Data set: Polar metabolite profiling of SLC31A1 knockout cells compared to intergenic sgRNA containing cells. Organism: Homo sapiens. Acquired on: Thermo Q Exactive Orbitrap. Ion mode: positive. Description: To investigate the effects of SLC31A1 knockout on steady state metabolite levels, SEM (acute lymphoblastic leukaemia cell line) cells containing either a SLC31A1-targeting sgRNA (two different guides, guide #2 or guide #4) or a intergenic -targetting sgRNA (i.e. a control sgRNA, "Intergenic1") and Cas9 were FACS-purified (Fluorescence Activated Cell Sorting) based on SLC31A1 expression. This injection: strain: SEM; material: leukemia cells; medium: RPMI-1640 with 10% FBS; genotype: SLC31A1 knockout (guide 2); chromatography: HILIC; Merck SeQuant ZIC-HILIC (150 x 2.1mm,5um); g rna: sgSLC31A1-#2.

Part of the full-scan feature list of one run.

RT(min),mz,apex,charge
8.34,350.108,3.4e5,-
8.34,356.099,3.2e5,-
8.34,361.054,2.8e5,-
8.34,158.081,2.8e5,-
8.34,150.076,2.5e5,-
8.34,183.040,2.2e5,-
8.34,316.102,1.7e5,-
8.34,788.613,1.6e5,-
8.34,379.030,1.6e5,-
8.34,264.071,1.4e5,-
8.34,242.077,1.3e5,-
8.36,196.060,1.1e6,1
8.36,178.071,1.0e6,-
8.36,344.090,9.9e5,1
8.36,140.071,6.9e5,-
8.36,363.070,4.7e5,-
8.36,164.055,4.5e5,-
8.36,276.071,3.6e5,-
8.36,209.092,3.3e5,-
8.36,178.050,3.1e5,-
8.36,358.114,3.1e5,-
8.36,266.087,2.8e5,-
8.36,303.082,2.6e5,-
8.36,371.049,2.4e5,-
8.36,260.076,2.4e5,-
8.36,191.082,2.0e5,-
8.36,150.055,2.0e5,-
8.36,355.072,1.9e5,-
8.36,760.581,1.7e5,-
8.36,305.067,1.6e5,-
8.36,226.180,1.3e5,-
8.36,288.070,1.2e5,-
8.37,173.021,8.2e5,-
8.37,189.037,7.1e5,-
8.37,194.118,6.9e5,-
8.37,160.060,6.4e5,-
8.37,106.086,6.3e5,-
8.37,227.102,5.9e5,-
8.37,98.984,5.8e5,-
8.37,235.092,5.1e5,-
8.37,413.126,5.0e5,-
8.37,128.034,4.6e5,-
8.37,262.049,4.2e5,-
8.37,248.076,4.1e5,-
8.37,326.088,4.0e5,-
8.37,215.055,3.7e5,-
8.37,151.050,2.9e5,-
8.37,285.013,2.5e5,-
8.37,257.077,2.4e5,-
8.37,154.086,1.9e5,-
8.37,244.117,1.4e5,-
8.37,362.074,1.4e5,-
8.37,147.080,1.3e5,-
8.37,241.082,1.2e5,-
8.39,328.104,1.0e6,1
8.39,170.129,9.7e5,-
8.39,333.059,9.1e5,1
8.39,203.102,8.4e5,-
8.39,166.071,5.0e5,-
8.39,140.011,4.2e5,-
8.39,291.118,3.7e5,-
8.39,332.063,3.2e5,-
8.39,277.199,2.8e5,-
8.39,349.033,2.8e5,-
8.39,366.115,2.7e5,-
8.39,327.108,2.6e5,-
8.39,293.067,2.1e5,-
8.39,361.208,2.1e5,-
8.39,350.120,2.0e5,-
8.39,325.092,1.4e5,-
8.39,290.087,1.4e5,-
8.39,291.021,1.2e5,-
8.39,367.029,1.2e5,-
8.41,90.055,7.4e5,-
8.41,297.097,3.1e5,-
8.41,319.022,2.9e5,-
8.41,294.081,2.5e5,-
8.41,302.053,2.4e5,-
8.41,331.044,2.4e5,-
8.41,276.107,2.3e5,-
8.41,281.067,1.9e5,-
8.41,231.061,1.3e5,-
8.41,392.118,1.3e5,-
8.41,320.097,1.3e5,-
8.41,286.092,1.2e5,-
8.43,303.049,7.5e5,-
8.43,148.050,2.2e5,-
8.43,259.092,2.1e5,-
8.43,405.106,1.8e5,-
8.43,163.050,1.8e5,-
8.43,126.091,1.7e5,-
8.43,228.098,1.6e5,-
8.43,345.080,1.3e5,-
8.43,472.239,1.2e5,-
8.43,438.100,1.2e5,-
8.43,270.060,1.1e5,-
8.45,190.071,9.1e5,1
8.45,132.065,6.6e5,-
8.45,181.061,5.8e5,-
8.45,166.061,4.6e5,-
8.45,138.055,4.4e5,-
8.45,208.081,4.1e5,-
8.45,261.072,2.2e5,-
8.45,388.104,2.0e5,-
8.45,157.170,1.7e5,-
8.45,221.092,1.7e5,-
8.45,218.079,1.4e5,-
8.45,355.041,1.3e5,-
8.47,275.087,4.9e5,-
8.47,212.056,3.3e5,-
8.47,115.050,3.1e5,-
8.47,305.001,3.1e5,-
8.47,120.044,2.3e5,-
8.47,161.071,1.8e5,-
8.47,325.031,1.6e5,-
8.47,134.060,1.2e5,-
8.49,166.050,6.5e5,-
8.49,208.060,6.3e5,-
8.49,190.050,5.8e5,-
8.49,245.078,5.0e5,-
8.49,239.103,3.2e5,-
8.49,433.330,1.9e5,-
8.49,306.014,1.6e5,-
8.49,148.039,1.4e5,-
8.49,198.076,1.2e5,-
8.51,196.073,1.2e6,-
8.51,216.086,3.4e5,-
8.51,174.088,2.9e5,-
8.51,332.075,2.1e5,-
8.51,126.055,1.8e5,-
8.51,183.099,1.8e5,-
8.51,220.133,1.7e5,-
8.51,180.065,1.5e5,-
8.53,266.063,4.3e5,-
8.53,194.102,1.8e5,-
8.53,162.055,1.6e5,-
8.53,280.038,1.5e5,-
8.53,262.143,1.4e5,-
8.53,203.074,1.4e5,-
8.53,340.977,1.3e5,-
8.53,630.047,1.3e5,-
8.55,250.092,1.2e6,1
8.55,213.094,4.7e5,-
8.55,172.024,3.2e5,-
8.55,333.081,2.9e5,-
8.55,162.040,2.7e5,-
8.55,264.107,2.5e5,-
8.55,272.076,2.4e5,-
8.55,124.039,2.2e5,-
8.55,226.107,2.1e5,-
8.55,312.071,2.0e5,-
8.55,282.118,1.8e5,-
8.55,287.076,1.7e5,-
8.55,158.045,1.4e5,-
8.55,375.089,1.4e5,-
8.55,234.185,1.4e5,-
8.55,134.081,1.3e5,-
8.55,246.108,1.2e5,-
8.57,142.050,4.6e5,-
8.57,197.044,2.8e5,-
8.57,348.055,1.3e5,-
8.59,192.086,6.4e5,-
8.59,322.106,2.2e5,-
8.59,192.040,2.0e5,-
8.59,319.076,2.0e5,-
8.59,302.098,1.7e5,-
8.59,183.029,1.7e5,-
8.59,257.048,1.6e5,-
8.59,156.984,1.5e5,-
8.60,258.044,6.3e5,-
8.60,246.061,4.0e5,-
8.60,319.042,3.3e5,-
8.60,336.022,3.2e5,-
8.60,233.066,2.5e5,-
8.60,263.000,2.5e5,-
8.60,146.045,1.8e5,-
8.60,221.102,1.6e5,-
8.60,151.039,1.6e5,-
8.60,137.023,1.2e5,-
8.62,236.014,8.2e5,-
8.62,200.055,5.8e5,-
8.62,298.113,5.7e5,-
8.62,147.040,5.3e5,-
8.62,130.050,4.8e5,-
8.62,155.034,3.8e5,-
8.62,245.065,3.4e5,-
8.62,663.452,2.2e5,-
8.62,563.110,2.1e5,-
8.62,139.039,1.9e5,-
8.62,219.050,1.8e5,-
8.62,182.045,1.8e5,-
8.62,293.010,1.7e5,-
8.62,554.056,1.6e5,-
8.62,230.006,1.5e5,-
8.62,121.028,1.5e5,-
8.62,347.058,1.4e5,-
8.62,187.108,1.4e5,-
8.62,171.029,1.3e5,-
8.62,152.034,1.3e5,-
8.62,257.066,1.2e5,-
